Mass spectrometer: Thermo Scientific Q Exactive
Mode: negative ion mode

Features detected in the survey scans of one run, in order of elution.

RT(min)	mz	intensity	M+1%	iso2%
1.94	511.163	4.3e4	-	-
1.94	96.960	4.0e4	-	-
1.95	283.937	1.5e5	-	-
1.95	357.100	1.4e5	-	-
1.95	114.936	8.6e4	-	-
1.95	455.137	7.7e4	-	-
1.95	409.167	7.6e4	-	-
1.95	339.402	7.4e4	-	-
1.95	403.195	7.4e4	-	-
1.95	383.116	5.9e4	-	-
1.95	411.110	4.4e4	-	-
1.95	353.200	8.2e5	19	-
1.95	323.190	5.7e5	-	-
1.95	425.258	4.6e5	23	-
1.95	332.174	2.9e5	-	-
1.95	455.173	2.2e5	-	-
1.95	333.055	1.7e5	-	-
1.95	295.175	1.1e5	-	-
1.95	651.376	8.7e4	-	-
1.95	454.177	7.8e4	-	-
1.95	515.194	7.7e4	-	-
1.95	536.287	5.9e4	-	-
1.95	541.210	5.8e4	-	-
1.95	527.195	5.7e4	-	-
1.95	229.941	5.2e4	-	-
1.95	289.036	5.1e4	-	-
1.95	426.146	5.1e4	-	-
1.95	318.158	4.9e4	-	-
1.96	387.185	3.7e5	25	-
1.96	267.144	3.5e5	15	-
1.96	411.242	2.9e5	26	-
1.96	369.136	2.8e5	24	-
1.96	483.300	2.5e5	29	-
1.96	323.169	2.4e5	-	-
1.96	183.011	1.6e5	-	-
1.96	427.142	1.4e5	-	-
1.96	429.157	1.1e5	-	-
1.96	497.184	1.1e5	-	-
1.96	368.220	9.5e4	-	-
1.96	418.214	9.0e4	-	-
1.96	453.158	6.7e4	-	-
1.96	385.095	6.5e4	-	-
1.96	425.126	6.4e4	-	-
1.96	409.262	6.3e4	-	-
1.96	121.039	5.4e4	-	-
1.96	356.104	5.2e4	-	-
1.96	347.151	5.1e4	-	-
1.96	371.153	4.5e4	-	-
1.96	445.152	4.4e4	-	-
1.96	250.145	4.5e5	-	-
1.96	439.274	4.2e5	22	-
1.96	469.284	2.8e5	29	-
1.96	471.168	2.5e5	-	-
1.96	459.231	2.5e5	31	-
1.96	281.940	2.4e5	-	-
1.96	337.185	1.7e5	-	-
1.96	371.115	1.4e5	-	-
1.96	407.188	1.3e5	-	-
1.96	513.179	1.2e5	-	-
1.96	393.172	1.1e5	-	-
1.96	637.360	1.1e5	-	-
1.96	411.147	8.6e4	-	-
1.96	357.137	6.9e4	-	-
1.96	239.056	6.3e4	-	-
1.96	429.121	5.7e4	-	-
1.96	296.086	5.0e4	-	-
1.96	168.989	4.9e4	-	-
1.96	513.215	4.7e4	-	-
1.96	499.164	4.4e4	-	-
1.97	397.227	4.4e5	28	-
1.97	373.169	2.6e5	-	-
1.97	250.153	2.4e5	-	-
1.97	429.141	8.8e4	-	-
1.97	487.163	8.8e4	-	-
1.97	368.140	8.4e4	-	-
1.97	283.138	8.0e4	-	-
1.97	197.020	7.6e4	-	-
1.97	369.100	6.8e4	-	-
1.97	315.137	6.6e4	-	-
1.97	552.000	5.5e4	-	-
1.97	354.219	5.5e4	-	-
1.97	314.168	1.6e5	-	-
1.97	523.968	9.2e4	-	-
1.97	623.345	7.8e4	-	-
1.97	188.905	7.2e4	-	-
1.97	413.126	6.9e4	-	-
1.97	268.927	5.9e4	-	-
1.97	310.961	5.4e4	-	-
1.98	504.945	6.4e5	19	73
1.98	264.132	3.5e5	-	-
1.98	417.211	3.4e5	-	-
1.98	263.165	3.2e5	19	-
1.98	527.326	1.5e5	38	-
1.98	521.972	1.3e5	-	-
1.98	343.121	1.2e5	-	-
1.98	291.051	9.0e4	-	-
1.98	359.154	9.0e4	-	-
1.98	259.119	8.6e4	-	-
1.98	342.199	8.5e4	-	-
1.98	254.964	7.6e4	-	-
